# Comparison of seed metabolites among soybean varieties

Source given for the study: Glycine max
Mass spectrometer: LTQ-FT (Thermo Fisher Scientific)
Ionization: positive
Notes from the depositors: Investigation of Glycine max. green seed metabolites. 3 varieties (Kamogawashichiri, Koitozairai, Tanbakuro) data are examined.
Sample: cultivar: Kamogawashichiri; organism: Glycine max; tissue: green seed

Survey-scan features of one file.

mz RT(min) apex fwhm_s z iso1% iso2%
386.685 14.99 1.6e3 10 - - -
324.207 14.99 9.8e2 29 - - -
198.185 14.99 9.0e2 74 - - -
811.444 14.99 8.2e2 73 - - -
980.941 15.03 1.7e3 65 - - -
966.685 15.07 1.2e3 40 - - -
391.287 15.16 1.5e3 18 - - -
236.184 15.16 1.3e3 104 - - -
381.036 15.16 1.3e3 71 - - -
784.553 15.21 2.2e3 85 - - -
980.690 15.25 2.6e3 59 - - -
540.612 15.25 2.1e3 65 - - -
980.440 15.25 1.8e3 56 - - -
434.173 15.29 3.6e3 13 1 24 -
434.153 15.29 3.3e3 13 - - -
434.140 15.29 2.8e3 10 - - -
966.184 15.29 1.5e3 54 - - -
376.032 15.29 1.3e3 129 - - -
377.041 15.29 1.2e3 82 - - -
235.181 15.38 6.7e3 11 1 13 -
378.016 15.38 1.4e3 24 - - -
235.184 15.38 1.2e3 52 - - -
810.393 15.42 1.1e3 34 2 86 -
378.139 15.47 3.3e3 11 - - -
469.354 15.52 1.6e3 81 - - -
1124.680 15.52 1.3e3 63 - - -
376.019 15.52 1.2e3 19 - - -
422.166 15.52 8.2e2 17 - - -
235.180 15.57 7.5e3 62 - - -
810.393 15.57 1.1e3 11 - - -
551.854 15.61 1.6e3 107 - - -
324.207 15.61 8.8e2 49 - - -
397.170 15.70 2.3e3 11 - - -
1124.705 15.70 1.1e3 23 - - -
414.198 15.75 2.3e3 11 - - -
249.206 15.75 1.4e3 78 - - -
198.185 15.75 1.1e3 22 - - -
448.194 15.80 2.4e3 11 - - -
784.753 15.80 2.3e3 68 - - -
1123.679 15.80 2.0e3 91 - - -
268.082 15.80 1.3e3 14 - - -
786.165 15.80 1.1e3 17 - - -
1494.509 15.80 9.7e2 60 - - -
811.419 15.85 5.3e3 309 - - -
406.171 15.85 2.3e3 14 - - -
406.148 15.85 1.2e3 14 - - -
406.153 15.89 2.2e3 14 - - -
406.176 15.89 1.8e3 14 - - -
981.191 15.89 1.7e3 31 - - -
773.749 15.89 1.5e3 39 - - -
1118.814 15.89 1.4e3 68 - - -
773.151 15.89 1.4e3 52 - - -
406.142 15.89 1.3e3 14 - - -
1139.613 15.89 9.2e2 44 - - -
445.229 15.94 4.5e3 11 - - -
422.202 15.98 5.1e3 11 - - -
405.176 15.98 3.8e3 14 - - -
540.947 15.98 1.9e3 107 - - -
1119.694 15.98 1.4e3 52 - - -
810.395 15.98 1.3e3 30 - - -
811.920 16.03 2.0e3 55 - - -
304.641 16.03 1.0e3 191 - - -
198.185 16.03 9.8e2 11 - - -
382.030 16.03 8.7e2 60 - - -
784.954 16.08 2.0e3 70 - - -
1139.743 16.08 8.0e2 31 - - -
609.266 16.12 2.7e3 24 - - -
784.354 16.12 1.1e3 16 - - -
205.091 16.16 3.7e3 16 - - -
462.234 16.16 2.5e3 18 - - -
378.045 16.16 1.7e3 29 - - -
266.233 16.16 1.3e3 27 - - -
102.548 16.20 3.9e3 8 - - -
445.206 16.20 3.3e3 13 - - -
205.089 16.20 2.7e3 10 - - -
205.104 16.20 2.0e3 13 - - -
206.096 16.20 1.2e3 13 - - -
235.173 16.20 1.1e3 162 - - -
324.645 16.23 7.4e3 10 - - -
246.123 16.23 7.0e3 13 - - -
246.126 16.23 4.0e3 10 - - -
409.199 16.23 3.8e3 8 - - -
246.118 16.23 3.2e3 8 - - -
409.179 16.23 2.6e3 8 - - -
427.196 16.23 2.5e3 13 - - -
409.175 16.23 2.3e3 8 - - -
102.549 16.23 2.1e3 10 - - -
236.184 16.23 1.9e3 24 - - -
376.019 16.23 1.9e3 34 - - -
595.374 16.23 1.5e3 15 - - -
246.115 16.23 1.3e3 13 - - -
376.051 16.23 1.1e3 13 - - -
1305.792 16.27 5.6e3 18 1 103 32
102.548 16.27 4.6e3 10 - - -
445.210 16.27 3.5e3 10 - - -
102.548 16.27 3.0e3 10 - - -
409.194 16.27 2.9e3 18 - - -
649.214 16.27 2.7e3 8 - - -
649.228 16.27 2.2e3 8 - - -
235.176 16.27 2.1e3 57 - - -
102.547 16.27 1.5e3 11 - - -
380.022 16.27 1.5e3 37 - - -
1118.778 16.27 1.4e3 24 - - -
206.100 16.30 5.8e3 13 - - -
561.173 16.30 4.0e3 15 - - -
810.873 16.30 2.5e3 76 - - -
810.964 16.30 1.7e3 24 - - -
625.225 16.34 4.6e3 11 - - -
810.896 16.34 1.5e3 35 - - -
378.025 16.37 2.2e3 414 - - -
378.016 16.41 1.5e3 76 - - -
236.184 16.41 1.3e3 22 - - -
337.162 16.46 2.3e3 16 - - -
980.690 16.46 1.6e3 19 - - -
381.036 16.46 1.3e3 11 - - -
374.108 16.46 1.2e3 14 - - -
568.285 16.51 2.8e3 11 - - -
357.082 16.51 2.6e3 16 - - -
377.041 16.55 1.4e3 39 - - -
249.206 16.55 1.3e3 53 - - -
294.264 16.55 8.4e2 19 - - -
433.134 16.60 4.0e3 11 - - -
565.133 16.64 4.6e3 14 - - -
565.145 16.64 4.1e3 14 - - -
565.210 16.64 2.7e3 14 - - -
198.185 16.64 1.1e3 30 - - -
784.753 16.69 1.8e3 29 - - -
452.156 16.69 1.3e3 11 - - -
188.017 16.69 8.3e2 70 - - -
435.136 16.73 1.8e3 13 - - -
1119.778 16.78 9.8e2 40 - - -
464.140 16.87 5.2e3 13 - - -
224.186 16.87 1.0e3 21 - - -
784.551 16.91 1.3e3 32 - - -
377.042 16.91 1.0e3 24 - - -
405.448 16.91 8.2e2 34 - - -
517.592 16.96 6.6e3 13 - - -
784.952 16.96 1.8e3 43 - - -
295.132 16.96 1.6e3 10 - - -
1141.660 16.96 1.5e3 46 - - -
295.129 17.00 8.4e3 10 - - -
1139.654 17.00 4.8e3 100 - - -
295.119 17.00 1.3e3 13 - - -
1101.821 17.00 9.1e2 32 - - -
811.395 17.00 8.8e2 56 - - -
810.326 17.04 1.0e3 72 - - -
811.375 17.04 9.2e2 91 - - -
433.141 17.13 7.7e3 10 - - -
408.223 17.13 3.6e3 13 - - -
404.155 17.13 3.0e3 13 - - -
387.129 17.13 2.3e3 10 - - -
540.949 17.21 1.1e3 13 - - -
811.919 17.26 2.0e3 40 - - -
376.019 17.26 1.5e3 56 - - -
611.288 17.31 1.1e3 43 - - -
551.351 17.35 1.7e3 38 - - -
540.947 17.35 1.6e3 48 - - -
382.029 17.35 1.2e3 53 - - -
1147.758 17.35 1.0e3 56 - - -
810.461 17.40 1.4e3 75 - - -
378.035 17.49 8.5e3 624 - - -
378.016 17.49 1.5e3 14 - - -
235.181 17.54 8.3e3 11 - - -
609.268 17.54 1.2e3 28 - - -
626.279 17.54 1.1e3 48 - - -
1119.776 17.54 1.1e3 30 - - -
794.381 17.58 8.0e3 11 - - -
357.081 17.58 2.2e3 19 - - -
374.108 17.62 2.2e3 16 - - -
762.281 17.62 2.0e3 13 - - -
376.019 17.62 1.6e3 16 - - -
665.172 17.67 6.2e3 11 1 37 -
540.612 17.67 1.6e3 86 - - -
420.168 17.67 1.1e3 27 - - -
420.180 17.72 4.4e3 27 1 30 -
249.206 17.72 1.8e3 49 - - -
568.260 17.72 1.8e3 13 - - -
610.234 17.76 8.4e2 21 - - -
378.035 17.80 8.5e3 20 - - -
1101.535 17.80 9.9e2 21 1 90 -
1123.678 17.84 3.9e3 14 - - -
551.854 17.84 8.2e2 15 - - -
224.186 17.84 8.1e2 13 - - -
406.184 17.88 5.6e3 10 1 29 -
469.354 17.88 2.1e3 113 - - -
997.454 17.92 4.5e3 12 - - -
203.100 17.92 3.7e3 9 - - -
1004.503 17.92 3.4e3 16 2 93 -
389.166 17.92 2.5e3 12 - - -
227.123 17.92 2.2e3 16 - - -
203.102 17.92 2.2e3 9 - - -
266.232 17.92 1.6e3 116 - - -
203.097 17.92 1.2e3 22 - - -
1119.559 17.92 1.1e3 22 - - -
406.172 17.92 9.2e2 12 - - -
389.184 17.96 6.4e3 14 - - -
551.234 17.96 6.2e3 7 - - -
227.124 17.96 4.6e3 16 - - -
227.130 17.96 4.3e3 9 - - -
808.354 17.96 4.3e3 16 - - -
